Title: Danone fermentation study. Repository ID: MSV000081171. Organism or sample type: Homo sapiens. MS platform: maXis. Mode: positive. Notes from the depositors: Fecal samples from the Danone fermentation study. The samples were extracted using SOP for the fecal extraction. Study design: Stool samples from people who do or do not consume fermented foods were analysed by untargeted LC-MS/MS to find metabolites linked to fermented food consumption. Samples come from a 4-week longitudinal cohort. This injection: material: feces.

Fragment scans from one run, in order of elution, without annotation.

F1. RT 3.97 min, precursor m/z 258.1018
abundant (above 30% of base peak): 215.022,258.102 | less abundant (5-30%): 105.033,160.991,163.075,164.078,179.001,197.013,197.083,206.087,209.066,216.025 | low abundance (below 5%): 106.037,117.091,118.097,145.073,154.076,161.992,166.055,177.068,180.003,191.058,198.018,207.053,219.016,233.033,239.127,240.130

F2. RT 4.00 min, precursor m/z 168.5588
abundant (above 30% of base peak): 105.033,157.051,166.056 | less abundant (5-30%): 76.966,96.996,106.039,126.050,131.005,132.999,133.020,133.105,135.054,138.968,148.047,148.991,151.028,155.053,160.987 | low abundance (below 5%): 84.961,112.983,123.111,141.127,149.992

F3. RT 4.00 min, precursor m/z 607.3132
abundant (above 30% of base peak): 365.136,366.136,369.189,387.208,388.212,607.320 | less abundant (5-30%): 133.087,147.051,149.055,160.992,199.124,219.121,239.103,261.109,262.112,269.105,287.111,323.078,351.187,365.095,366.090,367.140,367.214,385.073,389.204,397.701,507.242,605.338

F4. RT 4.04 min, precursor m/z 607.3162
abundant (above 30% of base peak): 261.113,365.135,366.138,369.194,387.205,607.313 | less abundant (5-30%): 133.085,195.068,197.011,210.112,211.062,217.075,229.072,247.085,262.111,287.121,291.166,333.176,351.186,352.181,353.236,359.158,367.141,367.208,370.198,371.117,388.214,605.298

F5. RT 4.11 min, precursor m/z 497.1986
abundant (above 30% of base peak): 261.109,497.195 | less abundant (5-30%): 175.113,259.093,260.097,262.115,377.157,437.171 | low abundance (below 5%): 261.055,317.142

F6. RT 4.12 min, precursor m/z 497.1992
abundant (above 30% of base peak): 259.094,261.111,497.199 | less abundant (5-30%): 260.099,262.113,437.177 | low abundance (below 5%): 117.071,377.159,438.183

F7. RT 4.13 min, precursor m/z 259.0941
abundant (above 30% of base peak): 259.094

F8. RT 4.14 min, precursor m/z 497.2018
abundant (above 30% of base peak): 259.094,261.109 | less abundant (5-30%): 260.098,262.116,497.198 | low abundance (below 5%): 377.155

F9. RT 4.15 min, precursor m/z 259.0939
abundant (above 30% of base peak): 259.094 | low abundance (below 5%): 137.056

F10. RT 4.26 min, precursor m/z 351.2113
abundant (above 30% of base peak): 351.214 | less abundant (5-30%): 115.046,145.102,151.097,156.018,160.973,171.075,213.116,222.044,224.988,231.077,244.083,247.101,251.126,251.205,255.990,263.089,271.119,277.120,308.122,309.086,317.253,332.223,333.298,342.122,349.100,349.187 | low abundance (below 5%): 137.940

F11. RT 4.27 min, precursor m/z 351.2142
abundant (above 30% of base peak): 351.214 | less abundant (5-30%): 211.012,317.168,319.194,349.198 | low abundance (below 5%): 86.095,124.067,139.110,142.075,149.061,151.071,162.013,193.124,195.145,198.013,198.975,207.052,219.027,223.072,233.050,247.066,250.090,252.854,256.086,258.205,294.241,303.192,313.172

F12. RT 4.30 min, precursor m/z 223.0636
abundant (above 30% of base peak): 105.068,135.054,139.117,148.036,192.003,193.094,197.021,198.983,199.995,201.002,223.063 | less abundant (5-30%): 159.969,162.914,191.006,206.985,207.032,209.783,213.003

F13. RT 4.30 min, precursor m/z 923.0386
abundant (above 30% of base peak): 321.926,677.977,789.988 | less abundant (5-30%): 229.920,245.939,246.922,247.932,250.914,256.965,268.922,277.921,319.934,339.938,341.936,431.944,433.939,451.954,453.951,543.961,545.960,563.965,565.964,566.944,655.967,657.966,675.982,678.974,790.985

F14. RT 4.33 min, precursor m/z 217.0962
abundant (above 30% of base peak): 105.034,215.026,217.099 | less abundant (5-30%): 97.991,106.036,121.098,125.096,133.937,134.042,146.038,152.007,160.991,161.036,163.032,164.040,172.079,177.047,178.997,185.102,193.002,196.051,197.012,199.127,204.052,207.050,213.024,215.095 | low abundance (below 5%): 154.971

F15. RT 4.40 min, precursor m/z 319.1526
abundant (above 30% of base peak): 319.153 | less abundant (5-30%): 149.058,197.116,219.080,317.203 | low abundance (below 5%): 97.101,129.056,139.115,143.088,146.060,151.072,168.055,169.085,177.016,183.136,191.113,198.123,201.130,202.104,203.190,231.128,251.135,273.062,275.081,282.148,291.894,303.251,313.138

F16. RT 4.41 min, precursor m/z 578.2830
abundant (above 30% of base peak): 261.109,337.104,365.134 | less abundant (5-30%): 201.128,262.111,267.155,338.107,366.141,441.216,523.213 | low abundance (below 5%): 90.000,147.081,159.116,202.129,336.975,339.111,367.148

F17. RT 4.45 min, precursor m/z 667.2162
abundant (above 30% of base peak): 337.104,353.100 | less abundant (5-30%): 338.108,354.101 | low abundance (below 5%): 355.104

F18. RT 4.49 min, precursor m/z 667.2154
abundant (above 30% of base peak): 337.103,353.100 | less abundant (5-30%): 338.105,354.103 | low abundance (below 5%): 355.106

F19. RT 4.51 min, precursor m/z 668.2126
abundant (above 30% of base peak): 337.104,353.100 | less abundant (5-30%): 338.110,354.107 | low abundance (below 5%): 250.095,355.111,386.465

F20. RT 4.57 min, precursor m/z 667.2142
abundant (above 30% of base peak): 337.104,353.099 | less abundant (5-30%): 338.107,354.103,549.224,609.247 | low abundance (below 5%): 169.103,227.142,335.219,353.229,355.100,369.168,489.206,490.208

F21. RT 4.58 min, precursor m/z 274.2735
abundant (above 30% of base peak): 274.276 | less abundant (5-30%): 105.033,106.084,207.114,215.026,256.263 | low abundance (below 5%): 85.032,86.977,102.089,150.091,158.011,160.995,209.068,211.928,228.236,234.972,238.255,239.160,241.114,257.122,270.916

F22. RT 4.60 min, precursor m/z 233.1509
abundant (above 30% of base peak): 233.149 | less abundant (5-30%): 105.034,106.039,108.020,109.096,121.030,127.114,132.998,137.020,137.133,150.986,153.023,173.095,175.112,190.818,197.018,200.104,205.082,210.182,210.259,215.020,217.171

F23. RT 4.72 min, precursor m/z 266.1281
abundant (above 30% of base peak): 140.005,154.003,163.009,182.033,191.040,210.065,219.066,237.062,238.094 | less abundant (5-30%): 89.021,110.974,126.968,128.987,149.051,161.048,163.072,172.983,182.234,183.045,190.980,196.069,196.963,201.043,211.067,226.079,238.072,246.223,249.153

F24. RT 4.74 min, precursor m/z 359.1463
abundant (above 30% of base peak): 105.032,163.074,359.145 | less abundant (5-30%): 91.046,97.099,121.103,157.080,195.067,203.132,204.052,209.049,235.083,252.919,254.206,261.160,275.140,294.223,298.147,301.221,311.117,316.253,329.032,335.662,347.679,357.208,357.238 | low abundance (below 5%): 135.068,164.082

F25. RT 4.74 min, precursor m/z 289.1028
abundant (above 30% of base peak): 289.103 | less abundant (5-30%): 96.076,105.029,111.117,143.976,148.974,185.138,187.118,219.014,225.117,226.124,235.208,237.068,251.205,258.142,259.138,265.060,272.167,283.015,287.141

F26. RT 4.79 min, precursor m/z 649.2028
abundant (above 30% of base peak): 337.104 | less abundant (5-30%): 335.087,338.107 | low abundance (below 5%): 336.092,337.236,339.105

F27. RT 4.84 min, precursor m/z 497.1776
abundant (above 30% of base peak): 497.181 | less abundant (5-30%): 233.070,261.108,494.329 | low abundance (below 5%): 135.120,223.748,225.114,242.283,254.102,271.137,300.112,303.031,313.088,335.755,337.087,354.063,381.097,407.053,431.197,431.413,453.051,469.044,481.368,483.303,488.001,494.202,495.123,495.265

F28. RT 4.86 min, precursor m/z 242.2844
abundant (above 30% of base peak): 242.286 | less abundant (5-30%): 85.102,97.100,113.094,143.103,164.076,181.113,183.133,195.038,195.137,208.178,208.943,209.022,216.018,221.065,223.169 | low abundance (below 5%): 177.164

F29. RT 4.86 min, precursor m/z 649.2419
abundant (above 30% of base peak): 337.105 | less abundant (5-30%): 307.093,338.109,365.136

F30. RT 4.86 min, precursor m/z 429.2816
abundant (above 30% of base peak): 429.282 | less abundant (5-30%): 105.034,106.916,133.064,133.084,136.932,141.070,147.119,157.809,162.980,166.072,189.101,192.955,194.057,197.013,211.068,229.102,230.124,261.085,261.222,269.079,282.148,293.209,318.655,340.654,348.192,353.041,427.267

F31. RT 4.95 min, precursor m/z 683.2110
abundant (above 30% of base peak): 337.105,369.092 | less abundant (5-30%): 217.044,335.221,337.236,338.107,339.116,365.137,366.140,370.101,679.463,681.319,681.356 | low abundance (below 5%): 149.056,150.062,338.059,366.113

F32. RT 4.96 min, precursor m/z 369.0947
abundant (above 30% of base peak): 149.059,217.047,369.097 | less abundant (5-30%): 105.030,150.059,195.104,218.047,307.163,367.151,367.218 | low abundance (below 5%): 120.083,125.095,127.051,153.034,177.010,187.028,191.149,195.030,216.992,231.999,255.875,308.097,350.236,352.150,360.187,361.731,367.084,367.115

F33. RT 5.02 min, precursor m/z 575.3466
abundant (above 30% of base peak): 261.107,337.103 | less abundant (5-30%): 125.097,189.114,227.127,236.096,262.115,338.105,365.135,366.128,397.218,557.333 | low abundance (below 5%): 148.923,172.907,219.141,228.136,233.080,275.190,277.180,293.215,335.212,337.175,366.151,371.227,387.222,422.201,538.336,575.347

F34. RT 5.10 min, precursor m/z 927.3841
abundant (above 30% of base peak): 923.011,924.027,927.382 | less abundant (5-30%): 247.932,305.189,365.212,565.961,567.264,678.979,747.333,791.003,807.343,867.368,868.376 | low abundance (below 5%): 167.087,181.099,245.937,247.146,306.206,307.178,320.940,321.928,425.241,627.275,677.961,687.289,869.358,925.013

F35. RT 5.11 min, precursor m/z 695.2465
abundant (above 30% of base peak): 381.131,382.133 | less abundant (5-30%): 337.106 | low abundance (below 5%): 338.113,381.059,383.136

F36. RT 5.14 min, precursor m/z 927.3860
abundant (above 30% of base peak): 923.015,927.380 | less abundant (5-30%): 305.193,567.259,687.294,747.322,807.335,867.365,868.372,869.367,924.016 | low abundance (below 5%): 145.098,167.088,181.098,185.096,204.090,247.157,247.931,365.215,425.227,426.245,447.209,627.273,628.274,678.979,791.997,808.343,925.019

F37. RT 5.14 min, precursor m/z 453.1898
abundant (above 30% of base peak): 453.186 | less abundant (5-30%): 118.044,135.086,149.061,179.044,184.072,197.090,217.129,221.054,232.147,234.092,296.094,317.033,337.243,347.887,350.129,441.186,451.038,451.180 | low abundance (below 5%): 109.103,133.093,147.117,191.146,210.894,236.112,242.195,267.052,275.055

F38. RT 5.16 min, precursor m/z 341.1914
abundant (above 30% of base peak): 163.075,341.193 | less abundant (5-30%): 105.034,160.993,164.078,269.136,339.109 | low abundance (below 5%): 121.100,123.015,145.050,215.083,235.209,243.095,261.127,283.180,285.124,286.128,289.136,299.166,305.253,322.152

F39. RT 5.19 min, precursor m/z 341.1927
abundant (above 30% of base peak): 105.033,163.077,341.192 | less abundant (5-30%): 164.079,339.109,339.174,339.205,339.238 | low abundance (below 5%): 101.052,111.098,141.132,149.063,159.098,212.038,235.092,261.925,285.131,287.269,288.050,294.194,299.019,301.095,311.154,311.222,312.224,312.253,331.015

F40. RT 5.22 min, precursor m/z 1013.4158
abundant (above 30% of base peak): 1013.411 | less abundant (5-30%): 203.095,209.122,221.126,283.087,349.225,391.226,451.252,474.229,612.222,638.411,652.840,653.290,773.340,833.352,893.414,951.113,953.271,953.407,971.272,973.813,1009.478,1011.326 | low abundance (below 5%): 169.099,183.100,710.287,893.340,997.035

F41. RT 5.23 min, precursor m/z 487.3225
abundant (above 30% of base peak): 487.329 | less abundant (5-30%): 105.036,117.091,124.083,134.989,143.075,149.024,174.127,187.112,193.061,229.079,251.183,256.128,261.111,270.922,279.231,307.113,307.159,312.151,346.016,351.259,381.302,443.272,445.275,458.041,466.246,484.295,485.277

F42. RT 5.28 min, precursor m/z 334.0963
abundant (above 30% of base peak): 149.060 | less abundant (5-30%): 105.033,150.063,334.097

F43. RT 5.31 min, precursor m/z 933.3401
abundant (above 30% of base peak): 619.225,620.228 | less abundant (5-30%): 371.080,389.089,451.038,469.048,621.228,637.236 | low abundance (below 5%): 160.990,267.052,285.064,470.051,933.343

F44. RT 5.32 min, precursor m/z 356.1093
abundant (above 30% of base peak): 149.059,356.109 | less abundant (5-30%): 105.033 | low abundance (below 5%): 197.014,208.060,215.023,217.064,311.075

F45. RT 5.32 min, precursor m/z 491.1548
abundant (above 30% of base peak): 334.097 | less abundant (5-30%): 105.033,149.059,197.012,335.100,475.106 | low abundance (below 5%): 179.001,215.022,371.080

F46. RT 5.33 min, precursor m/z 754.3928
abundant (above 30% of base peak): 299.258,440.277 | less abundant (5-30%): 268.264,300.260,337.105,422.263,441.209,441.280 | low abundance (below 5%): 216.063,379.224,442.214,442.282

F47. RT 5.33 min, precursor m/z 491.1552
abundant (above 30% of base peak): 334.096 | less abundant (5-30%): 105.033,149.060,197.012,215.023,335.100,475.107 | low abundance (below 5%): 160.991,179.002,285.066,371.081,476.109

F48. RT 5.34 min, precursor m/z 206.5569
abundant (above 30% of base peak): 105.034,197.012 | less abundant (5-30%): 106.036,148.086,160.993,165.115,168.998,179.003,195.016,195.046,204.055 | low abundance (below 5%): 89.047,95.044,105.003,132.983,150.988,153.180,155.039,166.089,179.992,196.949,196.968

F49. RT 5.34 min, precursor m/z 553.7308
abundant (above 30% of base peak): 149.061,242.285,396.676,397.178 | less abundant (5-30%): 75.047,154.940,191.072,216.979,228.984,242.254,243.290,282.206,296.037,334.100,353.917,356.092,375.144,388.678,393.195,395.130,397.232,397.694,398.675,399.201,428.063,435.177,453.197,525.084

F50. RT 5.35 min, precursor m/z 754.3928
abundant (above 30% of base peak): 299.258,440.277 | less abundant (5-30%): 268.264,300.263,337.106,422.266,441.208,441.279 | low abundance (below 5%): 379.223,423.269,442.279

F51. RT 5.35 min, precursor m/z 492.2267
abundant (above 30% of base peak): 334.096 | less abundant (5-30%): 105.033,149.059,179.002,197.012,215.023,335.100,475.106 | low abundance (below 5%): 160.991,371.080
